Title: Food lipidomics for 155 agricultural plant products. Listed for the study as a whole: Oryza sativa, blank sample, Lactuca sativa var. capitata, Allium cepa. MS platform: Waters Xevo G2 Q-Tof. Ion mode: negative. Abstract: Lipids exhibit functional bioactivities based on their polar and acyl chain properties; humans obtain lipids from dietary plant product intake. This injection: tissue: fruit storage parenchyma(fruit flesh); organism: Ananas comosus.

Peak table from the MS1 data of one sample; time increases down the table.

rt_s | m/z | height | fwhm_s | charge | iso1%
3 | 168.885 | 3.6e2 | 2 | - | -
4 | 187.862 | 4.2e2 | 3 | - | -
4 | 223.838 | 3.4e2 | 3 | - | -
4 | 127.870 | 2.7e2 | 1 | - | -
4 | 148.048 | 3.4e2 | 2 | - | -
5 | 217.855 | 3.8e2 | 3 | - | -
6 | 255.823 | 6.5e2 | 4 | - | -
6 | 189.854 | 2.6e2 | 2 | - | -
6 | 339.916 | 2.3e2 | 3 | - | -
6 | 220.850 | 3.4e2 | 2 | - | -
6 | 318.724 | 6.2e2 | 2 | - | -
6 | 102.950 | 1.9e2 | 2 | - | -
6 | 299.865 | 4.1e2 | 4 | - | -
6 | 259.814 | 1.9e2 | 2 | - | -
7 | 341.046 | 2.8e2 | 2 | - | -
7 | 297.866 | 4.2e2 | 1 | - | -
7 | 168.893 | 3.1e2 | 1 | - | -
7 | 107.025 | 2.2e2 | 2 | - | -
7 | 324.709 | 5.6e2 | 2 | - | -
7 | 144.881 | 5.1e2 | 1 | - | -
7 | 299.003 | 5.0e2 | 1 | - | -
8 | 261.888 | 3.5e2 | 3 | - | -
8 | 162.840 | 5.2e2 | 4 | - | -
8 | 222.827 | 2.3e2 | 2 | - | -
8 | 303.938 | 5.2e2 | 2 | - | -
8 | 121.039 | 3.1e2 | 2 | - | -
9 | 339.922 | 3.0e2 | 4 | - | -
9 | 125.873 | 5.1e2 | 2 | - | -
9 | 168.886 | 2.5e2 | 5 | - | -
9 | 210.952 | 3.6e2 | 2 | - | -
9 | 141.867 | 3.5e2 | 1 | - | -
9 | 189.861 | 2.4e2 | 2 | - | -
10 | 341.053 | 3.4e2 | 2 | - | -
10 | 259.816 | 2.5e2 | 1 | - | -
10 | 142.878 | 4.2e2 | 2 | - | -
10 | 127.870 | 3.4e2 | 3 | - | -
11 | 199.804 | 4.8e2 | 5 | - | -
11 | 322.715 | 4.2e2 | 3 | - | -
11 | 125.873 | 3.2e2 | 2 | - | -
11 | 145.929 | 2.2e2 | 2 | - | -
11 | 137.008 | 2.1e2 | 2 | - | -
11 | 106.041 | 2.0e2 | 2 | - | -
11 | 297.868 | 2.0e2 | 1 | - | -
11 | 303.940 | 3.7e2 | 2 | - | -
11 | 134.867 | 2.5e2 | 5 | - | -
11 | 210.946 | 4.0e2 | 1 | - | -
12 | 144.882 | 4.0e2 | 3 | - | -
12 | 187.859 | 4.0e2 | 4 | - | -
12 | 143.864 | 2.5e2 | 2 | - | -
12 | 178.979 | 5.0e2 | 5 | - | -
12 | 158.976 | 2.1e2 | 2 | - | -
12 | 101.931 | 3.0e2 | 6 | - | -
12 | 132.865 | 2.3e2 | 1 | - | -
13 | 134.989 | 2.6e2 | 1 | - | -
13 | 206.971 | 5.7e2 | 4 | - | -
14 | 322.719 | 4.1e2 | 13 | - | -
14 | 439.081 | 3.2e2 | 10 | - | -
15 | 107.025 | 2.7e2 | 9 | - | -
19 | 121.040 | 3.3e2 | 7 | - | -
21 | 320.715 | 5.6e2 | 4 | - | -
21 | 289.016 | 3.1e2 | 3 | - | -
23 | 445.247 | 4.4e2 | 5 | - | -
23 | 226.960 | 3.9e2 | 3 | - | -
23 | 135.016 | 3.3e2 | 11 | - | -
24 | 231.932 | 3.3e2 | 7 | - | -
24 | 132.868 | 5.1e2 | 5 | - | -
24 | 230.912 | 4.7e2 | 5 | - | -
24 | 187.942 | 3.6e2 | 10 | - | -
24 | 443.227 | 3.3e2 | 6 | - | -
24 | 222.913 | 2.9e2 | 4 | - | -
25 | 278.741 | 4.6e2 | 4 | - | -
25 | 146.938 | 4.5e2 | 2 | - | -
25 | 372.882 | 2.4e2 | 7 | - | -
25 | 137.010 | 2.4e2 | 9 | - | -
26 | 374.878 | 6.4e2 | 4 | - | -
26 | 143.952 | 3.0e2 | 4 | - | -
26 | 154.998 | 2.3e2 | 5 | - | -
26 | 342.940 | 5.0e2 | 4 | - | -
28 | 342.935 | 3.3e2 | 6 | - | -
28 | 320.715 | 7.0e2 | 2 | - | -
28 | 320.956 | 6.0e2 | 8 | - | -
28 | 274.028 | 5.2e2 | 4 | - | -
28 | 344.911 | 4.8e2 | 3 | - | -
28 | 373.868 | 2.2e2 | 6 | - | -
29 | 322.719 | 6.8e2 | 6 | - | -
30 | 329.954 | 4.3e2 | 9 | - | -
31 | 308.997 | 5.8e2 | 6 | - | -
32 | 135.019 | 5.7e2 | 8 | - | -
32 | 155.952 | 4.4e2 | 2 | - | -
32 | 374.880 | 2.6e2 | 4 | - | -
32 | 199.942 | 1.8e2 | 6 | - | -
33 | 310.987 | 3.7e2 | 4 | - | -
33 | 187.940 | 2.8e2 | 3 | - | -
33 | 276.025 | 2.1e2 | 9 | - | -
33 | 315.945 | 2.8e2 | 4 | - | -
33 | 130.044 | 2.2e2 | 4 | - | -
34 | 324.711 | 6.3e2 | 5 | - | -
34 | 144.882 | 5.5e2 | 8 | - | -
34 | 142.883 | 5.2e2 | 5 | - | -
35 | 373.870 | 2.6e2 | 4 | - | -
